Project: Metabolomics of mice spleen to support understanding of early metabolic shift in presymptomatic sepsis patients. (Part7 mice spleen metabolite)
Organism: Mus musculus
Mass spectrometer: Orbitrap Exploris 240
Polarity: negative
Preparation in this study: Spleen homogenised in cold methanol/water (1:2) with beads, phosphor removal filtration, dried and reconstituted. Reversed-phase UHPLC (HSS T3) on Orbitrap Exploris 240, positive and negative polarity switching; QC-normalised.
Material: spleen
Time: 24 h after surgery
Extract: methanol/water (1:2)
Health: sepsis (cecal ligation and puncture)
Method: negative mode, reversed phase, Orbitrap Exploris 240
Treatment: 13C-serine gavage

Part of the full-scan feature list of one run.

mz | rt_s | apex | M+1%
180.973 | 147 | 8.6e4 | -
187.861 | 147 | 8.5e4 | -
257.914 | 147 | 8.1e4 | -
126.881 | 148 | 1.3e5 | -
256.955 | 148 | 9.0e4 | -
339.838 | 148 | 7.7e4 | -
183.848 | 148 | 6.9e4 | -
102.949 | 149 | 2.5e5 | -
359.996 | 149 | 1.5e5 | 16
358.988 | 149 | 1.4e5 | -
403.105 | 149 | 8.2e4 | 22
358.107 | 149 | 7.2e4 | 16
160.842 | 150 | 2.7e5 | -
164.836 | 150 | 9.3e4 | -
111.020 | 150 | 4.6e5 | 6
123.902 | 153 | 1.7e5 | -
119.907 | 153 | 8.2e4 | -
163.847 | 154 | 2.5e5 | -
161.850 | 154 | 2.4e5 | -
209.834 | 154 | 2.0e5 | -
187.874 | 154 | 1.9e5 | -
197.808 | 154 | 1.3e5 | -
283.856 | 154 | 8.0e4 | -
228.846 | 154 | 7.8e4 | -
129.936 | 155 | 5.2e5 | -
116.929 | 155 | 3.0e5 | -
144.923 | 155 | 2.3e5 | -
173.926 | 155 | 2.2e5 | -
85.947 | 155 | 1.7e5 | -
195.811 | 155 | 1.1e5 | -
101.934 | 155 | 1.1e5 | -
115.921 | 155 | 8.9e4 | -
134.895 | 155 | 8.0e4 | -
163.897 | 155 | 7.7e4 | -
171.947 | 155 | 7.4e4 | -
99.926 | 155 | 6.8e4 | -
199.805 | 155 | 6.2e4 | -
313.953 | 156 | 9.2e4 | -
134.865 | 156 | 2.6e5 | -
155.874 | 156 | 1.7e5 | -
221.842 | 156 | 1.4e5 | -
136.863 | 156 | 1.2e5 | -
219.845 | 157 | 2.2e5 | -
257.819 | 157 | 9.9e4 | -
288.877 | 158 | 4.9e5 | 7
272.958 | 158 | 3.8e5 | 7
298.906 | 158 | 2.3e5 | 11
228.968 | 158 | 2.1e5 | -
218.939 | 158 | 2.0e5 | -
292.871 | 158 | 1.5e5 | 8
345.966 | 158 | 1.5e5 | -
227.960 | 158 | 1.1e5 | -
309.989 | 158 | 1.0e5 | -
217.931 | 158 | 1.0e5 | -
208.910 | 158 | 9.3e4 | -
256.894 | 158 | 9.1e4 | -
262.015 | 158 | 8.8e4 | -
234.934 | 158 | 7.9e4 | -
290.010 | 158 | 7.9e4 | -
275.907 | 158 | 7.8e4 | -
244.963 | 158 | 7.7e4 | -
220.936 | 158 | 7.3e4 | -
210.907 | 158 | 6.5e4 | -
250.905 | 158 | 6.2e4 | -
312.911 | 158 | 6.1e4 | -
255.822 | 158 | 1.0e5 | -
210.958 | 158 | 6.9e4 | -
368.157 | 159 | 8.0e4 | 20
304.145 | 160 | 1.4e5 | 14
102.934 | 161 | 7.4e4 | -
102.949 | 162 | 2.3e5 | -
89.024 | 163 | 4.2e5 | -
403.105 | 163 | 1.7e5 | 17
134.988 | 163 | 1.0e5 | -
229.874 | 163 | 2.1e5 | -
358.107 | 163 | 1.2e5 | -
393.076 | 163 | 9.3e4 | 19
187.861 | 163 | 8.2e4 | -
383.047 | 163 | 6.8e4 | -
132.868 | 164 | 3.5e5 | -
160.842 | 164 | 2.5e5 | -
162.839 | 164 | 2.5e5 | -
157.872 | 164 | 1.1e5 | -
126.881 | 164 | 1.0e5 | -
164.836 | 164 | 8.7e4 | -
128.878 | 164 | 7.2e4 | -
183.848 | 164 | 6.6e4 | -
239.903 | 166 | 1.5e5 | -
367.071 | 166 | 9.4e4 | 21
402.040 | 166 | 6.2e4 | -
102.949 | 167 | 2.7e5 | -
180.900 | 167 | 1.3e5 | -
412.069 | 167 | 1.0e5 | 14
231.871 | 167 | 7.5e4 | -
144.923 | 170 | 2.0e5 | -
119.908 | 170 | 1.3e5 | -
85.947 | 170 | 1.3e5 | -
143.884 | 170 | 9.4e4 | -
165.844 | 170 | 9.3e4 | -
102.934 | 171 | 7.3e4 | -
123.902 | 172 | 1.8e5 | -
226.900 | 174 | 7.5e4 | -
290.136 | 174 | 6.2e4 | -
322.045 | 174 | 1.6e5 | 11
148.879 | 174 | 8.7e4 | -
89.024 | 175 | 3.8e5 | -
129.936 | 177 | 4.5e5 | -
116.929 | 177 | 3.2e5 | -
173.926 | 177 | 1.9e5 | -
308.162 | 177 | 1.5e5 | 19
101.934 | 177 | 8.9e4 | -
115.921 | 177 | 6.6e4 | -
145.881 | 177 | 6.2e4 | -
263.071 | 178 | 1.7e5 | 10
68.996 | 179 | 3.6e5 | -
116.928 | 179 | 2.7e5 | -
102.949 | 180 | 2.8e5 | -
656.715 | 180 | 8.8e4 | -
349.013 | 180 | 6.7e4 | 16
102.934 | 182 | 7.4e4 | -
344.031 | 183 | 1.2e5 | -
345.039 | 183 | 6.3e4 | -
334.003 | 183 | 8.0e4 | -
286.026 | 185 | 1.8e5 | -
275.997 | 185 | 1.6e5 | -
287.034 | 185 | 1.0e5 | -
464.113 | 185 | 9.9e4 | -
474.142 | 185 | 8.7e4 | 23
289.034 | 185 | 6.9e4 | -
132.868 | 186 | 3.2e5 | -
134.865 | 186 | 2.4e5 | -
160.842 | 186 | 2.1e5 | -
162.839 | 186 | 1.9e5 | -
136.863 | 186 | 1.0e5 | -
126.881 | 186 | 1.0e5 | -
164.836 | 186 | 6.3e4 | -
187.861 | 186 | 6.2e4 | -
219.863 | 189 | 2.0e5 | -
85.947 | 189 | 9.1e4 | -
100.934 | 190 | 4.0e5 | -
89.024 | 190 | 3.5e5 | -
129.936 | 190 | 3.0e5 | 8
116.929 | 190 | 2.7e5 | -
129.867 | 190 | 1.5e5 | -
144.923 | 190 | 1.2e5 | -
123.878 | 190 | 9.9e4 | -
119.907 | 190 | 7.8e4 | -
352.854 | 190 | 7.5e4 | -
317.937 | 190 | 7.0e4 | -
242.888 | 190 | 6.8e4 | -
102.934 | 191 | 8.1e4 | -
137.899 | 194 | 5.6e5 | -
223.902 | 194 | 1.6e5 | -
288.157 | 194 | 8.0e4 | -
322.045 | 195 | 2.0e5 | 13
304.145 | 196 | 1.3e5 | 12
116.928 | 196 | 2.2e5 | -
494.790 | 197 | 6.5e4 | -
89.024 | 198 | 3.4e5 | -
511.793 | 198 | 1.4e5 | -
157.872 | 199 | 1.2e5 | -
465.787 | 199 | 1.2e5 | -
230.115 | 199 | 1.1e5 | -
453.786 | 199 | 6.8e4 | -
102.949 | 200 | 2.9e5 | -
387.001 | 200 | 2.2e5 | 16
376.972 | 200 | 1.7e5 | 13
276.102 | 200 | 1.5e5 | 11
68.996 | 201 | 4.9e5 | -
366.943 | 201 | 2.5e5 | 10
288.084 | 201 | 1.7e5 | 12
404.917 | 201 | 6.2e4 | -
134.865 | 201 | 3.1e5 | -
249.091 | 201 | 2.2e5 | 10
126.881 | 201 | 1.1e5 | -
402.920 | 201 | 7.4e4 | -
128.878 | 201 | 7.3e4 | -
132.868 | 202 | 3.6e5 | -
155.874 | 202 | 1.6e5 | -
136.863 | 202 | 1.1e5 | -
89.024 | 203 | 3.2e5 | -
169.907 | 206 | 7.4e4 | -
145.881 | 206 | 6.2e4 | -
439.097 | 206 | 7.3e4 | 21
116.928 | 209 | 2.4e5 | -
244.130 | 209 | 3.2e5 | 11
302.147 | 209 | 6.5e4 | -
133.907 | 211 | 1.3e5 | -
179.936 | 212 | 1.6e5 | -
318.016 | 212 | 4.0e5 | 13
102.949 | 212 | 2.7e5 | 5
203.104 | 212 | 2.4e5 | 10
163.941 | 212 | 2.2e5 | -
102.934 | 212 | 7.3e4 | -
307.987 | 213 | 3.2e5 | 12
297.958 | 213 | 2.7e5 | 8
272.010 | 213 | 1.2e5 | -
273.018 | 213 | 9.0e4 | -
252.916 | 213 | 8.8e4 | -
261.981 | 213 | 7.9e4 | -
275.018 | 213 | 6.2e4 | -
129.103 | 213 | 6.1e4 | -
248.904 | 214 | 9.6e4 | -
195.811 | 214 | 7.0e4 | -
220.909 | 214 | 7.0e4 | -
197.808 | 215 | 8.7e4 | -
89.024 | 216 | 3.4e5 | -
102.949 | 216 | 2.6e5 | -
123.902 | 216 | 1.7e5 | -
323.029 | 217 | 1.4e5 | 12
123.902 | 218 | 1.5e5 | -
303.913 | 220 | 1.0e5 | -
102.934 | 220 | 7.9e4 | -
242.887 | 220 | 6.9e4 | -
116.928 | 221 | 2.6e5 | -
189.871 | 221 | 1.4e5 | -
144.923 | 221 | 1.1e5 | -
265.890 | 221 | 1.0e5 | -
275.919 | 221 | 9.5e4 | -
148.879 | 221 | 8.5e4 | -
210.879 | 221 | 6.7e4 | -
205.840 | 222 | 5.3e5 | 2
100.934 | 222 | 3.3e5 | -
129.936 | 222 | 2.9e5 | -
163.847 | 222 | 2.1e5 | -
129.867 | 222 | 1.6e5 | -
238.875 | 222 | 1.3e5 | -
173.926 | 222 | 1.2e5 | -
213.873 | 222 | 1.2e5 | -
143.884 | 222 | 1.0e5 | -
85.947 | 222 | 8.4e4 | -
228.846 | 222 | 7.4e4 | -
119.908 | 222 | 7.3e4 | -
165.844 | 222 | 6.8e4 | -
89.024 | 223 | 3.3e5 | -
161.850 | 223 | 2.2e5 | -
219.863 | 223 | 2.1e5 | -
209.834 | 223 | 1.9e5 | -
293.885 | 223 | 1.3e5 | -
68.996 | 224 | 3.5e5 | -
102.934 | 225 | 8.0e4 | -
389.053 | 227 | 7.3e4 | -
165.005 | 228 | 2.7e5 | 8
213.918 | 229 | 6.1e4 | -
433.949 | 230 | 1.8e5 | 22
389.003 | 230 | 1.1e5 | -
332.969 | 230 | 9.5e4 | -
256.948 | 230 | 8.4e4 | -
287.987 | 230 | 7.7e4 | -
292.926 | 230 | 6.4e4 | -
290.929 | 230 | 6.4e4 | -
264.981 | 230 | 3.2e5 | -
406.104 | 230 | 2.8e5 | 21
342.997 | 230 | 2.6e5 | -
276.019 | 230 | 2.5e5 | 8
231.020 | 230 | 2.3e5 | -
474.092 | 230 | 2.0e5 | 21
316.109 | 230 | 1.6e5 | -
428.086 | 230 | 1.5e5 | 21
254.952 | 230 | 1.5e5 | -
265.990 | 230 | 1.4e5 | -
220.991 | 230 | 1.2e5 | -
350.070 | 230 | 1.2e5 | -
321.015 | 230 | 1.1e5 | -
266.978 | 230 | 1.1e5 | -
596.882 | 230 | 1.0e5 | 32
284.026 | 230 | 8.3e4 | -
358.103 | 230 | 8.0e4 | -
273.015 | 230 | 7.9e4 | -
160.842 | 231 | 2.2e5 | -
164.836 | 231 | 7.6e4 | -
102.949 | 232 | 2.9e5 | 4
100.934 | 235 | 3.0e5 | -
153.913 | 235 | 1.8e5 | -
293.885 | 235 | 1.2e5 | -
238.875 | 235 | 1.1e5 | -
265.890 | 235 | 8.4e4 | -
242.887 | 235 | 7.3e4 | -
119.908 | 235 | 6.7e4 | -
656.715 | 236 | 8.7e4 | -
102.934 | 236 | 8.2e4 | -
199.899 | 237 | 2.1e5 | -
252.916 | 238 | 8.9e4 | -
348.859 | 240 | 2.1e5 | -
336.859 | 240 | 1.5e5 | -
136.863 | 240 | 1.0e5 | -
304.869 | 240 | 2.1e5 | -
294.110 | 240 | 1.1e5 | 15
162.893 | 240 | 7.9e4 | -
380.224 | 241 | 3.5e5 | 15
102.949 | 241 | 3.1e5 | -
275.044 | 241 | 2.6e5 | -
426.230 | 241 | 2.4e5 | -
353.060 | 241 | 1.6e5 | 19
331.078 | 241 | 1.6e5 | -
241.083 | 241 | 1.5e5 | -
444.011 | 241 | 1.5e5 | 24
399.065 | 241 | 1.1e5 | 17
606.945 | 241 | 1.0e5 | 29
265.015 | 241 | 8.6e4 | -
277.041 | 241 | 8.2e4 | -
283.077 | 241 | 6.6e4 | -
231.054 | 241 | 6.5e4 | -
286.081 | 242 | 2.0e5 | -
284.066 | 242 | 1.5e5 | -
332.031 | 242 | 1.5e5 | 16
136.910 | 242 | 1.4e5 | -
494.218 | 242 | 1.2e5 | -
322.003 | 242 | 1.1e5 | -
170.871 | 242 | 1.1e5 | -
128.878 | 242 | 9.7e4 | -
427.183 | 242 | 9.7e4 | -
379.218 | 242 | 9.5e4 | -
276.052 | 242 | 8.0e4 | -
294.088 | 242 | 7.6e4 | -
132.868 | 243 | 3.5e5 | -
134.865 | 243 | 2.6e5 | -
155.874 | 243 | 1.5e5 | -
157.872 | 243 | 1.0e5 | -
311.974 | 243 | 6.6e4 | -
293.885 | 245 | 1.1e5 | -
307.856 | 246 | 1.4e5 | -
141.912 | 246 | 6.8e4 | -
91.912 | 247 | 8.5e4 | -
100.934 | 248 | 3.2e5 | -
123.902 | 248 | 1.9e5 | -
233.931 | 248 | 1.7e5 | -
133.907 | 248 | 1.1e5 | -
122.894 | 248 | 6.8e4 | -
119.907 | 248 | 6.3e4 | -
342.997 | 248 | 2.8e5 | -
101.941 | 248 | 1.7e5 | -
143.935 | 248 | 1.6e5 | -
389.003 | 248 | 1.2e5 | -
213.918 | 248 | 8.4e4 | -
332.969 | 248 | 8.2e4 | -
158.908 | 248 | 7.1e4 | -
264.981 | 249 | 3.4e5 | -
596.882 | 249 | 1.5e5 | -
254.952 | 249 | 1.3e5 | -
266.978 | 249 | 1.2e5 | -
287.987 | 249 | 7.9e4 | -
166.051 | 249 | 7.5e4 | -
370.161 | 249 | 7.3e4 | -
523.032 | 249 | 7.2e4 | -
292.000 | 249 | 6.8e4 | -
256.949 | 249 | 6.5e4 | -
321.015 | 250 | 2.6e5 | -
273.015 | 250 | 1.4e5 | -
387.943 | 250 | 9.4e4 | -
578.189 | 250 | 7.2e4 | -
89.024 | 250 | 3.8e5 | -
102.949 | 250 | 3.0e5 | -
608.121 | 250 | 9.9e4 | 35
229.025 | 250 | 7.7e4 | -
576.283 | 251 | 5.1e5 | 33
350.070 | 251 | 4.7e5 | 22
358.103 | 251 | 4.1e5 | 15
852.300 | 251 | 3.1e5 | 44
559.181 | 251 | 2.2e5 | 21
404.109 | 251 | 2.0e5 | 15
363.107 | 251 | 1.8e5 | 13
519.038 | 251 | 1.6e5 | 35
130.087 | 251 | 1.6e5 | -
481.165 | 251 | 1.5e5 | 22
317.021 | 251 | 1.3e5 | 17
937.390 | 251 | 1.3e5 | 51
507.037 | 251 | 1.2e5 | 16
89.941 | 251 | 1.1e5 | -
508.184 | 251 | 1.0e5 | 24
369.115 | 251 | 9.7e4 | -
462.240 | 251 | 9.7e4 | -
274.023 | 251 | 9.4e4 | -
222.988 | 251 | 9.1e4 | -
248.023 | 251 | 8.7e4 | -
401.198 | 251 | 8.5e4 | -
314.114 | 251 | 8.4e4 | -
571.132 | 251 | 7.5e4 | -
344.006 | 251 | 7.3e4 | -
767.060 | 251 | 7.1e4 | 43
314.094 | 251 | 6.9e4 | -
217.004 | 251 | 6.8e4 | -
230.012 | 251 | 6.3e4 | -
256.031 | 251 | 6.2e4 | -
443.193 | 251 | 6.2e4 | -
284.025 | 252 | 4.3e5 | 11
433.948 | 252 | 4.1e5 | 26
377.151 | 252 | 2.6e5 | 17
255.960 | 252 | 1.5e5 | -
306.080 | 252 | 1.4e5 | -
232.028 | 252 | 1.3e5 | -
489.198 | 252 | 1.2e5 | 26
421.948 | 252 | 1.0e5 | 14
257.957 | 252 | 9.5e4 | -
219.983 | 252 | 9.3e4 | -
87.925 | 252 | 8.5e4 | -
722.213 | 252 | 8.4e4 | 42
396.076 | 252 | 8.1e4 | 22
213.010 | 252 | 7.8e4 | -
293.008 | 252 | 7.1e4 | -
